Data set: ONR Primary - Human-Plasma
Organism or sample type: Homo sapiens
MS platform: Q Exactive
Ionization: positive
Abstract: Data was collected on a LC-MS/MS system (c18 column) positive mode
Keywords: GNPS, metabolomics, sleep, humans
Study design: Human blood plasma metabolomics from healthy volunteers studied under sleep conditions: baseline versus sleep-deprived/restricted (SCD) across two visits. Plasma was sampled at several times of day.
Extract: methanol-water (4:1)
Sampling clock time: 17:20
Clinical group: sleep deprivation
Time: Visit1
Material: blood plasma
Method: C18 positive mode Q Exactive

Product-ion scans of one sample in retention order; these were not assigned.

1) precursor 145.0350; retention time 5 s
> (122.0191,9999)
> (121.9660,333)
> (102.9698,345)
> (97.0076,1038)
> (84.9598,1592)

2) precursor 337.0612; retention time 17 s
> (337.0613,9999)
> (293.0714,122)
> (279.0558,1632)
> (261.0454,349)
> (247.0662,671)
> (235.0659,173)
> (233.0509,668)
> (221.0870,612)
> (221.0528,152)
> (217.0558,668)
> (204.0242,2712)
> (203.0764,1402)
> (203.0403,127)
> (189.0611,191)
> (182.0424,144)
> (178.0086,564)
> (175.0453,942)
> (164.0294,314)
> (162.0500,119)
> (160.0346,384)
> (146.0185,526)
> (138.0524,734)
> (134.0187,123)
> (132.0031,1581)
> (80.9480,294)
> (72.0809,134)
> (62.9821,308)
> (61.9742,103)

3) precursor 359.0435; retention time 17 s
> (359.0435,9999)
> (315.0533,472)
> (313.0374,184)
> (301.0377,1431)
> (287.0585,1891)
> (283.0270,166)
> (271.0634,175)
> (270.0502,249)
> (269.0480,5654)
> (257.0480,823)
> (255.0325,970)
> (243.0323,188)
> (226.0063,345)
> (204.0242,1431)
> (199.9904,1857)
> (189.0607,241)
> (178.0091,128)
> (160.0342,327)
> (146.0186,463)
> (138.0523,563)
> (134.0185,500)
> (132.0031,1001)
> (80.9481,233)
> (62.9821,1055)

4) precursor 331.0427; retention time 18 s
> (331.0466,4929)
> (305.0648,3105)
> (288.0573,622)
> (287.0544,9999)
> (269.0439,4370)
> (261.0750,1626)
> (243.0650,7631)
> (231.0648,984)
> (225.0545,6581)
> (217.0854,1112)
> (201.0546,685)
> (200.0235,823)
> (199.0751,2149)
> (197.0601,612)
> (183.0437,576)
> (181.0651,584)
> (172.0275,750)
> (164.0226,1294)
> (160.0281,669)
> (144.0331,759)
> (142.0172,828)
> (130.0176,594)
> (125.1073,1122)
> (96.9217,642)
> (82.9449,575)
> (80.9479,2053)
> (72.9598,654)
> (56.9652,4531)

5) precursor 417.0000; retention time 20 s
> (381.0248,9999)
> (359.0427,431)
> (323.0207,316)
> (255.0323,488)
> (199.9909,2754)
> (82.9449,274)
> (80.9478,1173)
> (64.0025,206)

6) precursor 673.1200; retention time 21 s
> (657.9114,675)
> (621.9161,640)
> (578.5224,569)
> (454.0429,672)
> (381.0244,2447)
> (337.0615,9999)
> (315.0788,4951)
> (204.0240,744)
> (80.0867,534)

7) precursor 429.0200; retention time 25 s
> (347.7896,365)
> (332.0482,501)
> (331.0446,9999)
> (305.0646,1998)
> (287.0551,4873)
> (286.1707,467)
> (269.0436,475)
> (261.0742,360)
> (251.0365,332)
> (243.0662,2929)
> (225.0542,1885)
> (54.9161,282)
> (52.9605,235)

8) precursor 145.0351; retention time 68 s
> (122.0191,9999)
> (118.0650,1650)
> (104.0085,201)
> (102.9700,393)
> (97.0074,1239)
> (84.9597,1670)

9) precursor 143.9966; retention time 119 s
> (122.0191,6318)
> (120.9807,1096)
> (120.0235,4350)
> (102.9701,2759)
> (97.0076,1725)
> (84.9597,9999)
> (78.9970,348)

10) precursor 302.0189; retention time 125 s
> (302.0208,1308)
> (150.9921,821)
> (130.9662,916)
> (116.9508,1137)
> (112.0994,9999)
> (90.9475,856)
> (70.0654,3037)

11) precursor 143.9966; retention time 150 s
> (122.0191,8515)
> (120.9805,1249)
> (120.0234,5444)
> (102.9702,2307)
> (97.0075,2217)
> (84.9597,9999)
> (78.9971,241)

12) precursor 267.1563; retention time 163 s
> (267.1562,9999)
> (241.7693,567)
> (225.9684,4309)
> (193.1950,584)
> (143.0722,709)
> (133.0589,508)
> (126.1137,563)
> (117.0572,920)
> (116.9680,481)
> (115.0452,531)

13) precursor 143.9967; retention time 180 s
> (122.0191,9145)
> (121.9658,392)
> (120.9805,1197)
> (120.0234,5405)
> (102.9701,2347)
> (102.0129,594)
> (97.0075,2093)
> (84.9597,9999)
> (78.9970,235)

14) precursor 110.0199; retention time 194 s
> (96.0092,1677)
> (87.0041,9999)
> (86.0061,231)
> (81.0700,491)
> (77.9988,330)
> (72.9370,283)
> (67.0545,1276)

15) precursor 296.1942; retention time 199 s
> (250.9388,3767)
> (236.1618,9999)
> (232.9277,5629)
> (214.9165,787)
> (204.9331,809)
> (100.9853,719)
> (84.9597,862)
> (78.8884,603)

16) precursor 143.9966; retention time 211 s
> (122.0191,9999)
> (121.9660,533)
> (120.9804,1018)
> (120.0235,4555)
> (102.9701,1611)
> (97.0076,2208)
> (84.9597,7016)
> (79.0180,532)
> (78.9972,219)
> (60.9580,574)

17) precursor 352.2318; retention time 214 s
> (352.2320,9999)
> (293.2027,383)
> (292.1989,9018)
> (249.1935,2812)
> (107.9398,253)
> (92.0809,240)
> (76.9463,214)
> (71.9434,217)
> (60.9988,230)
> (60.0072,221)

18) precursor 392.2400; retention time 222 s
> (392.2426,9999)
> (246.1850,5815)
> (217.8059,757)
> (199.1584,688)
> (189.1006,704)
> (64.0196,536)

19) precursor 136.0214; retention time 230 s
> (136.0214,9999)
> (121.0886,286)
> (120.9732,212)
> (107.0856,415)
> (106.8998,199)
> (95.0856,269)
> (76.9073,164)
> (70.9422,218)

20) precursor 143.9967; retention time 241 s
> (122.0191,9999)
> (121.9661,606)
> (120.9806,539)
> (120.0235,4897)
> (102.9702,1649)
> (102.0129,216)
> (97.0075,2303)
> (88.0756,500)
> (88.0230,249)
> (84.9597,7114)
> (79.0179,496)
> (60.9580,720)

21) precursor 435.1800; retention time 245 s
> (435.1745,9999)
> (317.9938,218)
> (291.1496,211)
> (238.0274,193)
> (224.0152,187)
> (219.9327,218)
> (106.9276,185)
> (80.9477,303)

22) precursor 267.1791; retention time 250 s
> (267.1785,9999)
> (225.1116,1422)
> (220.9061,558)
> (207.1469,1949)
> (152.9561,361)
> (140.8560,355)
> (83.0217,1362)
> (50.0073,343)

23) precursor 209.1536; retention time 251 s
> (209.1512,9999)
> (174.9492,600)
> (171.9885,682)
> (153.0907,1077)
> (149.0603,1123)
> (143.9969,736)
> (84.9597,6225)
> (74.9749,505)
> (51.9931,439)

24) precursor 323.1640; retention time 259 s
> (318.1587,3383)
> (300.1476,9999)
> (282.1372,1709)
> (152.9603,785)
> (54.9944,586)
> (54.0697,574)
> (51.9097,548)

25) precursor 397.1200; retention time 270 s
> (397.1155,9999)
> (250.0489,345)
> (211.8133,352)

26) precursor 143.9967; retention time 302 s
> (122.0191,9999)
> (121.9660,8481)
> (120.9804,1107)
> (120.9646,674)
> (120.0235,3103)
> (103.9554,817)
> (102.9703,1959)
> (97.0075,1966)
> (88.0232,1590)
> (84.9597,6181)
> (79.0180,2115)
> (78.9972,299)
> (62.9293,1863)
> (60.9580,804)
> (56.9653,596)

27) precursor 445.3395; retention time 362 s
> (445.3396,9999)
> (430.7261,269)
> (310.1917,260)
> (104.0209,251)
> (52.0572,189)

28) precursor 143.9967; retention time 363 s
> (122.0191,7143)
> (121.9660,9999)
> (120.9807,358)
> (120.9646,1313)
> (120.0234,1377)
> (103.9553,880)
> (102.9702,1210)
> (97.0281,213)
> (97.0075,965)
> (88.0231,4565)
> (84.9598,5341)
> (79.0180,6821)
> (62.9295,1332)
> (61.9281,263)
> (60.9580,1028)
> (56.9652,1234)

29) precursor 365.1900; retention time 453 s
> (337.1685,608)
> (333.0268,417)
> (320.1576,701)
> (319.1559,9442)
> (302.1472,693)
> (301.1459,9999)
> (299.1295,3213)
> (297.1121,566)
> (283.1333,613)
> (281.1194,3994)
> (279.1038,878)
> (264.9868,453)
> (263.0930,577)
> (259.7282,488)
> (97.0812,370)
> (72.9372,465)
> (59.9716,413)

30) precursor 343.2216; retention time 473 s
> (343.2222,9999)
> (328.0620,584)
> (302.0200,2489)
> (243.0044,850)
> (216.9880,611)
> (162.0087,706)
> (115.9789,641)
> (112.0996,8232)
> (111.0277,554)
> (69.0376,473)

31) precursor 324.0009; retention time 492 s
> (324.0008,1936)
> (282.9995,651)
> (264.9879,9999)
> (239.0089,634)
> (238.0016,489)
> (212.9698,1600)
> (198.9535,2287)
> (196.9971,709)
> (196.9376,490)
> (181.9501,691)
> (172.2239,398)
> (158.9586,1682)
> (112.9295,541)
> (107.0580,548)
> (105.0423,594)
> (86.9537,391)
> (80.9478,633)

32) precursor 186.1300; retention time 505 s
> (186.1275,9999)
> (122.9643,1815)
> (120.9653,467)
> (88.0215,1577)
> (83.0856,348)
> (80.8858,323)

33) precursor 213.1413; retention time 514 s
> (213.1414,1681)
> (195.1311,489)
> (172.9558,470)
> (167.9508,665)
> (149.9402,9999)
> (148.9433,504)
> (145.0426,486)
> (131.9296,3955)
> (129.0470,201)
> (90.9030,1158)
> (88.0754,552)

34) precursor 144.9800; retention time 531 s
> (144.9824,357)
> (121.9661,9999)
> (103.9555,1100)
> (62.9294,2095)

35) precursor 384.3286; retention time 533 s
> (384.3286,9999)
> (92.0525,1200)
> (87.1217,509)
> (80.9480,1294)

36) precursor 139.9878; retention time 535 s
> (139.9878,385)
> (116.9718,9999)
> (113.9635,257)
> (98.9612,676)
> (74.0966,381)
> (72.9374,461)
> (57.9352,1869)

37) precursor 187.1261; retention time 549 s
> (187.1246,5170)
> (154.9544,782)
> (153.1756,668)
> (145.9800,1308)
> (129.0894,708)
> (122.9644,9999)
> (88.0217,5732)
> (83.0854,767)
> (52.0557,606)

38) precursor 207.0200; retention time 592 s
> (184.0010,1215)
> (165.9910,630)
> (156.9903,709)
> (133.9745,3549)
> (116.9715,464)
> (115.9640,9999)

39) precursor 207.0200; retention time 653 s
> (184.0015,1051)
> (165.9901,597)
> (156.9902,316)
> (133.9745,3503)
> (116.9721,580)
> (115.9640,9999)

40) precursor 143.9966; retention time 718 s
> (134.0123,228)
> (122.0191,6318)
> (121.9660,7328)
> (120.9803,1020)
> (120.9648,2359)
> (120.0235,1449)
> (119.9684,376)
> (118.9673,341)
> (116.9718,290)
> (103.9554,612)
> (102.9702,2132)
> (97.0283,438)
> (97.0076,1123)
> (88.0231,7363)
> (84.9597,8495)
> (81.0143,261)
> (80.0160,232)
> (79.0180,9999)
> (70.0128,1129)
> (62.9294,1553)
> (61.9282,460)
> (60.9581,1391)
> (56.9652,1600)

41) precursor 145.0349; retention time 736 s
> (122.0192,9999)
> (121.9661,2141)
> (104.0085,294)
> (103.9556,244)
> (102.9700,283)
> (97.0076,933)
> (84.9598,1013)
> (62.9295,360)

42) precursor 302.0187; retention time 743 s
> (302.0180,802)
> (256.8847,732)
> (241.8541,538)
> (237.9089,1220)
> (236.7668,469)
> (116.9508,1002)
> (112.0993,9999)
> (90.9475,998)
> (72.9370,553)
> (70.0654,2715)
